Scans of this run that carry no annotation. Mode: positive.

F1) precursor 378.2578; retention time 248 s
[133.964, 131] | [156.138, 127] | [159.069, 124] | [173.062, 117] | [181.157, 182] | [224.183, 122] | [234.184, 232] | [264.190, 117] | [289.683, 141] | [301.132, 117] | [303.898, 148] | [323.077, 134] | [323.215, 191] | [327.710, 136] | [350.270, 120] | [366.049, 120] | [367.734, 141] | [368.330, 129] | [374.274, 134] | [375.172, 146] | [376.245, 806] | [378.262, 10000]

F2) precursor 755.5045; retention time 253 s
[341.219, 1119] | [374.189, 835] | [378.261, 6128] | [378.307, 1100] | [379.259, 1025] | [381.221, 892] | [394.226, 1897] | [395.230, 797] | [396.239, 1006] | [399.231, 1082] | [400.244, 10000] | [401.242, 1992] | [404.182, 740] | [412.238, 816] | [440.278, 948] | [479.254, 721] | [537.511, 835] | [644.073, 835] | [692.277, 721] | [704.168, 759] | [752.476, 1138] | [753.497, 854]

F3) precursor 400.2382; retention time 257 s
[125.106, 500] | [127.074, 1112] | [136.990, 367] | [138.092, 396] | [158.118, 1292] | [164.147, 415] | [185.037, 434] | [190.016, 377] | [200.109, 490] | [212.202, 1847] | [213.202, 679] | [217.044, 415] | [217.162, 462] | [232.068, 367] | [279.138, 452] | [336.259, 424] | [338.266, 1301] | [354.268, 377] | [356.283, 1470] | [380.239, 386] | [382.236, 509] | [400.243, 10000]

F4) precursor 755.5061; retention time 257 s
[378.260, 3110] | [379.264, 668] | [380.272, 251] | [394.224, 578] | [395.232, 312] | [400.243, 10000] | [401.246, 2285] | [402.251, 379] | [412.238, 365] | [415.204, 254] | [755.514, 1492]

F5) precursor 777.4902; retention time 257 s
[178.030, 580] | [280.189, 815] | [378.261, 10000] | [379.266, 1531] | [400.244, 5195] | [401.251, 827] | [404.214, 593] | [416.190, 568] | [418.227, 642] | [419.192, 803] | [422.240, 1247] | [422.315, 543] | [423.252, 975] | [424.303, 9175] | [425.305, 2111] | [434.227, 543] | [647.334, 765] | [759.493, 741] | [760.458, 765] | [761.496, 630] | [771.469, 815] | [777.497, 1074]

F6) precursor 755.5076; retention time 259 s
[378.261, 2405] | [379.266, 402] | [394.224, 390] | [395.234, 221] | [400.243, 10000] | [401.246, 2482] | [402.249, 387] | [412.242, 212] | [752.457, 247] | [753.454, 201] | [755.514, 1283]

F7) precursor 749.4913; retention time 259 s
[108.049, 244] | [200.055, 249] | [368.147, 244] | [376.213, 450] | [377.226, 401] | [378.262, 8525] | [379.263, 1300] | [392.235, 385] | [393.224, 363] | [394.227, 10000] | [395.232, 2610] | [396.240, 417] | [397.336, 238] | [399.234, 298] | [400.242, 1409] | [401.115, 244] | [401.255, 331] | [412.236, 7588] | [413.241, 1143] | [424.047, 244] | [435.250, 255] | [749.498, 5625]

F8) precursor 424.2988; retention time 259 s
[167.115, 517] | [173.086, 542] | [180.103, 813] | [192.996, 554] | [200.092, 579] | [212.088, 616] | [213.081, 616] | [214.017, 505] | [231.944, 554] | [252.194, 739] | [253.200, 566] | [270.127, 566] | [285.038, 505] | [303.233, 505] | [371.710, 677] | [378.260, 3879] | [379.262, 788] | [380.237, 1687] | [398.244, 1934] | [400.278, 628] | [422.244, 579] | [424.304, 10000]

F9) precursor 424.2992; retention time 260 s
[162.100, 180] | [208.070, 143] | [212.161, 143] | [239.170, 213] | [252.194, 223] | [253.118, 143] | [278.134, 159] | [280.188, 305] | [315.145, 159] | [326.089, 156] | [326.193, 146] | [327.323, 140] | [357.994, 149] | [378.261, 2578] | [379.264, 619] | [380.239, 561] | [381.245, 369] | [398.247, 909] | [399.253, 296] | [403.207, 180] | [422.245, 583] | [424.303, 10000]

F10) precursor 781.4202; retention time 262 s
[108.096, 1236] | [215.172, 931] | [352.129, 875] | [378.260, 6196] | [379.262, 1616] | [398.245, 912] | [400.241, 1141] | [401.242, 1103] | [403.207, 1255] | [404.203, 950] | [424.304, 10000] | [425.191, 1103] | [425.310, 1674] | [426.244, 1008] | [426.301, 1541] | [428.212, 912] | [430.215, 931] | [605.365, 894] | [647.319, 1083] | [747.108, 1464] | [766.336, 912] | [781.421, 1293]

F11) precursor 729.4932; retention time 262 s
[161.055, 252] | [247.855, 230] | [360.253, 203] | [374.214, 221] | [376.246, 10000] | [377.249, 2825] | [378.260, 4116] | [379.258, 1090] | [381.222, 383] | [394.272, 207] | [727.426, 216]

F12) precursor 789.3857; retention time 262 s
[153.123, 603] | [228.035, 635] | [264.206, 857] | [281.176, 746] | [337.132, 651] | [345.198, 667] | [376.243, 5288] | [377.248, 984] | [378.259, 1333] | [379.253, 1079] | [380.261, 825] | [381.220, 952] | [413.227, 635] | [417.226, 1079] | [436.266, 1158] | [437.193, 10000] | [437.899, 619] | [438.197, 2047] | [439.194, 984] | [455.215, 651] | [530.249, 651] | [553.265, 603]

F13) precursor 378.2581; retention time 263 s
[181.158, 120] | [239.163, 85] | [341.228, 86] | [376.246, 4238] | [378.263, 10000]

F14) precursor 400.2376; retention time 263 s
[112.114, 651] | [127.075, 1379] | [135.079, 575] | [140.106, 996] | [142.121, 970] | [156.137, 970] | [158.118, 2834] | [173.117, 2247] | [212.200, 10000] | [213.205, 1520] | [228.165, 613] | [230.213, 1251] | [255.124, 575] | [261.145, 626] | [338.268, 5645] | [339.273, 856] | [340.290, 600] | [356.280, 4790] | [357.281, 1124] | [383.086, 613] | [384.313, 920] | [400.237, 4265]

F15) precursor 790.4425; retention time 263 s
[376.245, 2900] | [377.248, 1956] | [378.266, 410] | [379.256, 410] | [417.242, 420] | [422.074, 410] | [424.311, 735] | [430.928, 410] | [436.269, 754] | [437.118, 429] | [437.194, 10000] | [437.275, 477] | [438.197, 3789] | [438.286, 496] | [439.206, 811] | [579.278, 391] | [645.979, 420] | [676.020, 439] | [679.325, 401] | [763.475, 477] | [777.796, 487] | [790.436, 429]

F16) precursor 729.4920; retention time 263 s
[178.086, 309] | [238.046, 309] | [252.192, 302] | [274.218, 345] | [317.166, 302] | [337.195, 302] | [370.292, 294] | [376.245, 10000] | [377.248, 2559] | [377.365, 323] | [378.260, 1552] | [379.257, 559] | [379.284, 294] | [380.297, 463] | [394.217, 287] | [398.202, 353] | [401.159, 302] | [401.227, 294] | [415.204, 323] | [438.198, 669] | [440.265, 368] | [631.168, 294]

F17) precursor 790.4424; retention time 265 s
[183.063, 310] | [203.059, 303] | [231.184, 492] | [298.314, 326] | [376.246, 5210] | [377.254, 1265] | [378.239, 492] | [378.264, 492] | [379.270, 432] | [403.207, 424] | [416.272, 333] | [421.269, 394] | [424.301, 409] | [436.261, 318] | [437.195, 10000] | [438.198, 5352] | [439.200, 825] | [440.266, 303] | [553.280, 326] | [558.233, 416] | [717.558, 303] | [786.407, 303]

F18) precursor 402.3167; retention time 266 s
[112.112, 1603] | [127.075, 2061] | [140.108, 3225] | [142.120, 791] | [156.140, 1165] | [158.118, 7378] | [159.124, 812] | [173.117, 1801] | [200.010, 614] | [212.201, 9053] | [213.205, 781] | [230.209, 2362] | [231.214, 760] | [338.270, 10000] | [339.271, 2123] | [340.277, 666] | [356.282, 5190] | [357.285, 1884] | [361.895, 676] | [384.310, 936] | [400.246, 989] | [402.322, 968]

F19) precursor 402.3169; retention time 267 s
[111.080, 525] | [127.073, 2314] | [128.109, 533] | [140.108, 2240] | [156.102, 766] | [156.135, 666] | [158.117, 6978] | [159.120, 1508] | [159.147, 750] | [173.118, 1482] | [181.160, 999] | [212.201, 10000] | [213.205, 1632] | [230.211, 2264] | [338.268, 6318] | [339.269, 1116] | [356.279, 2440] | [357.282, 1332] | [384.310, 716] | [385.309, 616] | [399.242, 533] | [400.241, 1216]

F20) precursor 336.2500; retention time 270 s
[112.114, 1236] | [138.095, 862] | [140.106, 1788] | [141.110, 1041] | [147.115, 1317] | [156.102, 10000] | [157.106, 1350] | [158.116, 5562] | [165.084, 748] | [186.142, 813] | [216.002, 878] | [249.119, 943] | [254.174, 732] | [279.088, 862] | [299.200, 764] | [301.219, 829] | [306.078, 845] | [316.195, 1252] | [318.216, 748] | [334.163, 1252] | [334.213, 1024] | [336.254, 1870]

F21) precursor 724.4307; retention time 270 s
[181.116, 209] | [188.120, 238] | [252.198, 204] | [303.129, 219] | [375.249, 209] | [376.246, 1510] | [377.257, 204] | [400.242, 204] | [405.435, 224] | [437.195, 10000] | [438.126, 209] | [438.195, 3496] | [439.098, 209] | [439.201, 785] | [507.088, 283] | [525.334, 204]

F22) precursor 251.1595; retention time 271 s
[109.101, 176] | [123.078, 379] | [128.971, 203] | [139.976, 291] | [140.054, 280] | [154.130, 214] | [188.158, 209] | [201.157, 220] | [204.135, 258] | [207.215, 198] | [207.985, 192] | [224.893, 269] | [232.906, 220] | [234.939, 269] | [235.098, 236] | [249.072, 318] | [249.116, 176] | [249.178, 335] | [251.162, 10000]

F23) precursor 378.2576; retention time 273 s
[107.086, 213] | [168.071, 208] | [175.076, 234] | [191.068, 208] | [202.198, 239] | [212.187, 219] | [212.216, 302] | [237.148, 255] | [244.149, 354] | [248.083, 203] | [299.153, 286] | [310.228, 276] | [332.155, 193] | [334.954, 203] | [340.084, 276] | [340.227, 219] | [350.815, 250] | [363.141, 229] | [374.413, 245] | [376.178, 193] | [376.245, 2325] | [378.262, 10000]

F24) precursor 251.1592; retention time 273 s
[109.100, 702] | [122.103, 614] | [145.101, 719] | [149.091, 772] | [207.777, 754] | [215.178, 702] | [217.109, 859] | [233.152, 772] | [241.111, 859] | [249.118, 754] | [249.141, 895] | [251.161, 10000]

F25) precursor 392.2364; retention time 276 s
[142.115, 437] | [176.144, 437] | [176.956, 403] | [178.086, 479] | [181.047, 5376] | [194.195, 668] | [212.097, 437] | [212.201, 1173] | [215.096, 420] | [234.184, 2681] | [239.162, 1387] | [240.185, 462] | [264.038, 411] | [291.784, 394] | [330.930, 403] | [362.277, 445] | [374.855, 420] | [382.680, 394] | [389.092, 403] | [390.232, 736] | [390.260, 497] | [392.239, 10000]

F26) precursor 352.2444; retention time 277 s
[113.103, 955] | [115.065, 976] | [126.092, 1063] | [136.071, 955] | [140.105, 1865] | [156.101, 10000] | [158.117, 2517] | [159.132, 998] | [172.096, 5054] | [173.101, 1215] | [181.161, 1063] | [212.198, 3557] | [223.145, 1063] | [226.149, 1107] | [232.123, 976] | [264.239, 976] | [265.181, 1085] | [336.251, 3428] | [338.275, 1843] | [349.214, 1063] | [350.244, 998] | [352.248, 5444]

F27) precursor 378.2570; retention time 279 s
[105.067, 191] | [135.853, 222] | [220.935, 191] | [239.162, 187] | [243.944, 172] | [261.132, 191] | [266.213, 260] | [267.058, 199] | [276.110, 172] | [279.101, 210] | [284.118, 176] | [296.196, 370] | [303.154, 180] | [332.253, 218] | [333.662, 210] | [335.753, 195] | [337.173, 187] | [362.244, 183] | [369.217, 202] | [376.245, 3357] | [376.689, 229] | [378.261, 10000]

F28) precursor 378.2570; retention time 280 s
[116.088, 218] | [122.053, 159] | [178.086, 179] | [181.159, 202] | [186.092, 198] | [222.168, 175] | [232.078, 183] | [234.182, 198] | [243.867, 171] | [266.207, 361] | [267.209, 163] | [279.109, 163] | [281.213, 214] | [304.989, 163] | [308.206, 171] | [335.268, 190] | [345.416, 190] | [345.735, 167] | [375.427, 210] | [376.245, 3936] | [376.670, 167] | [378.262, 10000]

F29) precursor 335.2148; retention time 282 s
[103.080, 667] | [111.084, 637] | [123.009, 563] | [126.068, 533] | [140.108, 652] | [156.104, 711] | [156.135, 652] | [158.118, 1570] | [169.097, 696] | [230.087, 756] | [247.251, 637] | [253.245, 593] | [257.115, 578] | [267.152, 711] | [273.191, 652] | [277.181, 563] | [313.050, 667] | [314.033, 593] | [317.216, 652] | [318.333, 696] | [333.203, 1970] | [335.217, 10000]

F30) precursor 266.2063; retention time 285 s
[109.038, 567] | [121.063, 394] | [134.941, 346] | [137.060, 384] | [141.054, 451] | [147.115, 394] | [153.153, 365] | [177.090, 778] | [179.177, 423] | [190.005, 413] | [190.948, 384] | [195.136, 442] | [202.051, 375] | [208.176, 375] | [217.031, 423] | [223.121, 413] | [229.191, 394] | [250.179, 423] | [251.202, 576] | [264.138, 356] | [264.164, 394] | [266.210, 10000]

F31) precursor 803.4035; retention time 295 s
[234.132, 346] | [323.142, 331] | [376.917, 375] | [428.271, 339] | [466.231, 375] | [549.269, 346] | [567.284, 2607] | [568.290, 1448] | [570.299, 382] | [611.670, 353] | [621.393, 511] | [627.320, 461] | [628.317, 620] | [668.939, 418] | [683.366, 1326] | [684.385, 850] | [685.365, 389] | [743.392, 1146] | [744.367, 396] | [744.406, 504] | [799.325, 403] | [803.411, 10000]

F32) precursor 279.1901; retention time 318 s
[97.093, 461] | [107.095, 482] | [121.102, 828] | [123.115, 461] | [133.065, 849] | [134.105, 430] | [137.058, 440] | [151.120, 566] | [161.093, 566] | [163.077, 419] | [176.089, 545] | [216.081, 430] | [223.091, 440] | [226.098, 535] | [231.181, 451] | [239.202, 440] | [248.071, 576] | [249.185, 545] | [277.139, 891] | [277.180, 1405] | [277.217, 1163] | [279.192, 10000]

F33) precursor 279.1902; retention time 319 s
[105.875, 505] | [107.088, 567] | [109.073, 474] | [115.075, 515] | [121.099, 1422] | [128.856, 485] | [133.102, 588] | [134.105, 835] | [135.117, 485] | [137.060, 515] | [143.092, 546] | [155.802, 485] | [185.123, 485] | [194.998, 546] | [207.137, 804] | [219.174, 948] | [232.991, 536] | [248.115, 505] | [277.140, 1176] | [277.180, 1350] | [277.213, 1350] | [279.193, 10000]

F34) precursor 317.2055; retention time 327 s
[95.091, 238] | [122.064, 227] | [136.127, 249] | [155.075, 303] | [157.149, 238] | [169.105, 227] | [200.109, 254] | [217.074, 243] | [218.928, 276] | [220.170, 341] | [244.056, 227] | [262.872, 270] | [280.156, 232] | [284.158, 276] | [290.084, 313] | [297.912, 341] | [299.196, 2983] | [299.260, 557] | [300.198, 292] | [315.193, 1832] | [315.227, 243] | [317.209, 10000]

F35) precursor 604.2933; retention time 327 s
[133.068, 853] | [161.060, 5459] | [167.013, 874] | [171.109, 874] | [211.156, 1066] | [248.172, 938] | [267.168, 874] | [274.143, 1215] | [275.122, 1088] | [328.195, 895] | [335.220, 959] | [373.170, 981] | [378.259, 1813] | [402.859, 938] | [404.259, 1109] | [426.238, 3005] | [438.284, 853] | [450.806, 938] | [546.175, 1151] | [559.310, 1045] | [590.242, 1024] | [604.302, 10000]

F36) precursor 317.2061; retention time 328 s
[139.151, 276] | [147.078, 218] | [162.976, 267] | [165.120, 238] | [191.942, 228] | [193.157, 267] | [205.080, 238] | [217.162, 335] | [228.902, 204] | [247.852, 238] | [250.132, 213] | [252.185, 199] | [280.233, 223] | [285.187, 194] | [295.194, 194] | [299.199, 834] | [300.202, 374] | [301.074, 204] | [313.219, 204] | [315.188, 509] | [315.392, 209] | [317.209, 10000]

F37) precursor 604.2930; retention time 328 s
[48.931, 527] | [49.034, 601] | [140.075, 464] | [144.084, 464] | [147.127, 674] | [161.059, 2234] | [252.192, 485] | [316.224, 516] | [320.197, 453] | [404.254, 674] | [419.151, 474] | [426.238, 1738] | [464.885, 537] | [487.221, 474] | [491.126, 464] | [543.652, 516] | [546.612, 537] | [585.136, 474] | [593.223, 464] | [601.810, 474] | [602.444, 464] | [604.299, 10000]

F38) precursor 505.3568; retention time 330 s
[55.014, 369] | [128.109, 489] | [185.007, 424] | [206.118, 387] | [212.201, 710] | [285.193, 369] | [292.156, 627] | [293.163, 479] | [294.170, 2083] | [295.167, 378] | [307.926, 396] | [350.893, 553] | [359.196, 378] | [430.489, 470] | [444.283, 387] | [458.223, 378] | [468.238, 470] | [470.994, 406] | [502.326, 387] | [503.218, 406] | [503.282, 581] | [505.362, 10000]

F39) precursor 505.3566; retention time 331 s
[143.073, 292] | [189.093, 313] | [212.199, 590] | [222.043, 284] | [246.143, 512] | [269.101, 284] | [274.241, 320] | [292.148, 583] | [292.899, 327] | [294.166, 2632] | [295.172, 569] | [342.876, 391] | [349.203, 292] | [367.032, 292] | [384.157, 320] | [401.035, 306] | [420.207, 356] | [436.814, 341] | [470.368, 292] | [473.195, 377] | [486.203, 299] | [505.360, 10000]

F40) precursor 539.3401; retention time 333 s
[105.070, 164] | [151.049, 154] | [211.112, 151] | [252.191, 228] | [267.220, 167] | [283.190, 161] | [327.989, 170] | [328.150, 2964] | [329.157, 632] | [330.156, 202] | [355.269, 167] | [390.200, 157] | [393.122, 157] | [403.669, 231] | [427.377, 154] | [497.493, 164] | [498.501, 157] | [499.737, 161] | [502.196, 154] | [503.245, 151] | [520.277, 157] | [539.345, 10000]

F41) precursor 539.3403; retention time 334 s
[117.056, 143] | [174.153, 186] | [212.201, 332] | [226.948, 132] | [234.183, 143] | [261.138, 146] | [318.148, 132] | [319.203, 152] | [328.152, 1824] | [329.154, 466] | [330.159, 132] | [360.261, 146] | [373.281, 146] | [402.016, 146] | [455.334, 146] | [463.122, 134] | [498.491, 220] | [511.242, 140] | [521.318, 134] | [525.753, 149] | [537.310, 257] | [539.345, 10000]

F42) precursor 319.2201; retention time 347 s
[101.059, 2310] | [107.085, 2075] | [149.106, 2688] | [159.118, 2358] | [169.100, 2075] | [197.134, 2123] | [214.189, 2453] | [229.073, 1980] | [230.150, 1934] | [244.121, 2075] | [252.166, 2405] | [252.966, 2263] | [261.116, 2075] | [262.178, 2170] | [271.230, 2028] | [276.067, 2075] | [278.217, 2028] | [299.205, 5095] | [300.207, 3348] | [311.137, 2123] | [317.170, 3065] | [317.208, 10000]

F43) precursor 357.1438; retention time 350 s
[98.979, 686] | [127.032, 625] | [133.102, 576] | [158.121, 1617] | [189.172, 686] | [254.081, 601] | [288.921, 772] | [311.182, 601] | [313.176, 649] | [314.186, 821] | [319.100, 601] | [321.247, 649] | [325.173, 1410] | [331.198, 1078] | [332.196, 845] | [335.110, 625] | [339.158, 686] | [354.265, 1078] | [355.140, 1335] | [355.190, 3701] | [355.270, 1005] | [357.146, 10000]

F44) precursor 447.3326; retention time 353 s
[122.093, 963] | [124.115, 784] | [179.067, 1016] | [212.207, 963] | [218.075, 838] | [227.156, 2068] | [228.146, 873] | [232.132, 1052] | [243.950, 802] | [250.143, 1409] | [267.185, 1587] | [349.181, 1212] | [365.155, 1426] | [366.114, 873] | [368.154, 980] | [401.904, 820] | [423.346, 873] | [444.145, 838] | [444.304, 802] | [445.162, 784] | [445.311, 7310] | [447.334, 10000]

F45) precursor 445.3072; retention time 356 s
[124.007, 6268] | [135.052, 6715] | [238.904, 6566] | [265.126, 10000] | [265.178, 5970] | [289.182, 7762] | [306.217, 6119] | [316.096, 7762] | [347.224, 6119] | [365.155, 6417] | [384.282, 6417] | [396.179, 6868] | [400.939, 5970] | [406.715, 6417] | [407.317, 6268] | [414.292, 6119] | [425.195, 6566] | [431.159, 7762] | [437.235, 7762] | [442.737, 6566] | [443.237, 6268] | [443.370, 8212]

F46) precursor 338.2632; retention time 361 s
[133.067, 837] | [142.091, 837] | [158.119, 1273] | [163.154, 1027] | [179.960, 875] | [193.087, 837] | [225.147, 817] | [258.325, 856] | [286.073, 950] | [293.087, 817] | [295.159, 817] | [295.207, 856] | [297.093, 1331] | [309.191, 837] | [315.873, 970] | [321.141, 912] | [322.251, 1179] | [323.200, 1122] | [336.124, 817] | [336.222, 1521] | [336.252, 875] | [338.265, 10000]

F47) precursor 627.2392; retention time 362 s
[163.110, 435] | [206.116, 471] | [335.169, 426] | [355.243, 408] | [357.153, 734] | [472.221, 571] | [472.879, 453] | [480.213, 444] | [494.195, 625] | [497.041, 399] | [549.209, 752] | [568.223, 498] | [578.142, 444] | [579.315, 507] | [583.423, 417] | [599.766, 426] | [607.265, 661] | [609.231, 679] | [625.216, 444] | [625.248, 842] | [625.338, 534] | [627.244, 10000]

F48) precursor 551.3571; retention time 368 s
[237.151, 276] | [251.131, 327] | [263.132, 3337] | [264.135, 546] | [269.145, 317] | [279.195, 935] | [280.195, 342] | [281.142, 2690] | [282.143, 362] | [283.156, 389] | [293.210, 332] | [294.217, 224] | [295.158, 5234] | [296.161, 1321] | [299.152, 945] | [300.154, 322] | [313.169, 5347] | [314.174, 775] | [315.171, 283] | [331.181, 1088] | [537.370, 320] | [551.362, 10000]

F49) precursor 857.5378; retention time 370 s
[179.980, 220] | [274.169, 220] | [301.175, 10000] | [301.263, 235] | [302.178, 2285] | [302.239, 225] | [303.184, 240] | [309.997, 235] | [313.156, 220] | [343.138, 235] | [551.359, 292] | [573.400, 278] | [575.343, 283] | [579.357, 1984] | [580.367, 561] | [581.363, 321] | [582.352, 216] | [597.307, 211] | [599.329, 201] | [847.041, 211] | [854.521, 235] | [857.544, 3906]

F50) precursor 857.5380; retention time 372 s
[301.174, 10000] | [301.367, 249] | [302.177, 2527] | [303.179, 438] | [304.191, 568] | [356.279, 314] | [357.155, 227] | [543.378, 271] | [557.371, 227] | [573.360, 287] | [574.339, 222] | [578.386, 244] | [579.360, 1299] | [579.413, 238] | [580.366, 281] | [591.324, 227] | [597.355, 368] | [601.284, 330] | [606.313, 249] | [641.409, 222] | [854.616, 227] | [857.546, 3091]

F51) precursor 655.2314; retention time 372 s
[279.190, 582] | [295.152, 340] | [301.176, 785] | [399.178, 1707] | [400.181, 395] | [401.222, 439] | [497.216, 807] | [505.198, 351] | [524.197, 346] | [534.212, 357] | [534.242, 483] | [536.189, 346] | [539.229, 1152] | [540.232, 845] | [552.227, 746] | [553.217, 626] | [568.232, 719] | [569.233, 906] | [607.393, 340] | [651.383, 406] | [652.431, 346] | [655.238, 10000]

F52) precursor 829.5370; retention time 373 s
[212.201, 558] | [276.123, 729] | [301.172, 2217] | [302.172, 574] | [331.172, 605] | [333.138, 605] | [353.178, 713] | [379.156, 667] | [391.254, 806] | [423.235, 589] | [572.363, 589] | [573.342, 10000] | [573.638, 620] | [574.352, 3628] | [575.345, 1442] | [576.351, 760] | [577.266, 574] | [579.363, 1613] | [593.266, 605] | [681.743, 667] | [707.276, 589] | [829.526, 822]

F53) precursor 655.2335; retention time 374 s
[399.171, 256] | [480.239, 280] | [481.223, 428] | [505.218, 340] | [510.233, 248] | [518.187, 272] | [523.194, 624] | [524.199, 328] | [524.245, 396] | [535.208, 244] | [536.208, 272] | [539.228, 820] | [540.238, 324] | [541.241, 264] | [552.229, 244] | [553.202, 628] | [554.207, 468] | [554.378, 236] | [568.232, 941] | [569.231, 428] | [595.217, 248] | [655.241, 10000]

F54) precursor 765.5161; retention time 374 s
[130.043, 734] | [156.113, 899] | [198.132, 844] | [200.128, 771] | [200.171, 844] | [221.107, 789] | [253.185, 771] | [277.096, 936] | [302.173, 789] | [366.255, 917] | [378.258, 862] | [394.257, 10000] | [394.391, 844] | [395.258, 1357] | [427.147, 734] | [432.242, 789] | [443.143, 826] | [536.318, 1339] | [541.329, 954] | [721.438, 753] | [763.452, 734] | [763.529, 2551]

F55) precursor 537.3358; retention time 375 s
[171.114, 309] | [263.075, 303] | [265.167, 266] | [273.115, 327] | [279.193, 10000] | [280.197, 1606] | [281.200, 562] | [299.143, 284] | [301.178, 383] | [308.115, 303] | [319.232, 358] | [345.180, 284] | [394.245, 358] | [406.194, 309] | [433.729, 272] | [443.093, 303] | [482.248, 266] | [503.362, 414] | [505.360, 266] | [509.355, 284] | [535.397, 544] | [537.339, 9736]

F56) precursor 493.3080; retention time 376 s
[143.126, 671] | [164.106, 574] | [199.052, 537] | [199.114, 500] | [212.208, 684] | [213.203, 537] | [216.096, 574] | [243.112, 500] | [245.186, 549] | [268.103, 488] | [269.810, 586] | [279.204, 537] | [295.150, 806] | [338.281, 562] | [379.255, 562] | [398.270, 647] | [421.776, 488] | [423.236, 500] | [442.206, 586] | [445.745, 537] | [491.301, 586] | [493.312, 10000]

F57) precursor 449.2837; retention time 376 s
[99.951, 614] | [127.038, 599] | [148.116, 645] | [156.133, 645] | [183.104, 630] | [201.105, 906] | [205.089, 753] | [260.127, 630] | [281.154, 753] | [295.160, 645] | [312.149, 692] | [329.181, 660] | [362.267, 630] | [365.136, 630] | [365.163, 707] | [369.189, 983] | [391.216, 799] | [403.490, 676] | [414.264, 630] | [426.144, 614] | [431.432, 660] | [449.289, 10000]

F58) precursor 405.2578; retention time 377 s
[124.011, 705] | [181.073, 853] | [187.013, 853] | [191.096, 779] | [222.236, 668] | [247.085, 891] | [259.215, 649] | [293.135, 835] | [313.172, 1058] | [317.708, 723] | [319.221, 668] | [325.231, 649] | [340.305, 723] | [359.125, 668] | [402.032, 891] | [403.262, 649] | [405.260, 10000]

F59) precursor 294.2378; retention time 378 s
[95.052, 696] | [107.082, 473] | [121.104, 671] | [125.095, 473] | [133.102, 659] | [149.130, 485] | [152.078, 497] | [160.133, 647] | [161.134, 547] | [169.123, 560] | [175.147, 485] | [181.094, 659] | [204.115, 609] | [212.129, 497] | [257.190, 560] | [258.133, 622] | [265.148, 671] | [275.185, 510] | [277.220, 1020] | [292.198, 522] | [292.263, 510] | [294.242, 10000]

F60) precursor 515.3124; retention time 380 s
[151.120, 658] | [153.093, 701] | [178.998, 644] | [214.116, 629] | [215.031, 701] | [239.134, 629] | [258.273, 729] | [277.159, 858] | [279.199, 801] | [302.141, 687] | [306.265, 715] | [315.169, 801] | [340.851, 744] | [360.143, 658] | [400.915, 644] | [466.280, 658] | [467.170, 701] | [486.347, 729] | [499.359, 658] | [512.705, 701] | [513.306, 958] | [515.317, 10000]

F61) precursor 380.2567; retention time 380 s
[140.044, 803] | [164.116, 623] | [177.157, 656] | [191.071, 705] | [234.052, 640] | [239.232, 754] | [251.165, 688] | [279.193, 4131] | [280.189, 607] | [293.203, 738] | [295.161, 640] | [295.214, 836] | [299.108, 672] | [331.206, 803] | [332.891, 656] | [341.110, 1000] | [342.179, 853] | [344.085, 607] | [357.151, 640] | [361.228, 640] | [374.204, 688] | [380.259, 10000]

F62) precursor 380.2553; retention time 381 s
[93.891, 512] | [137.062, 583] | [180.950, 500] | [180.974, 536] | [215.180, 500] | [264.128, 547] | [275.145, 595] | [279.191, 3845] | [280.193, 988] | [281.193, 905] | [295.157, 2357] | [301.173, 2131] | [313.168, 1370] | [316.254, 1000] | [319.221, 524] | [340.132, 607] | [343.421, 536] | [359.219, 643] | [365.173, 547] | [369.208, 536] | [377.262, 822] | [380.260, 10000]

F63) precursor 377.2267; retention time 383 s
[111.082, 734] | [192.137, 734] | [214.061, 752] | [221.115, 717] | [243.105, 629] | [277.176, 909] | [277.212, 752] | [277.945, 682] | [279.195, 3130] | [280.219, 682] | [298.121, 804] | [300.269, 909] | [302.173, 787] | [302.218, 699] | [331.158, 787] | [333.288, 664] | [344.085, 664] | [356.211, 682] | [356.722, 699] | [375.216, 822] | [375.287, 944] | [377.230, 10000]

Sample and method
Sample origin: Cyanobacteria
Instrument: maXis
Preparation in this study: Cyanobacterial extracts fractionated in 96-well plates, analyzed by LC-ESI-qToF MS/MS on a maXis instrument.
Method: LC-ESI-qToF MS/MS, maXis
Data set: Cyanobacteria
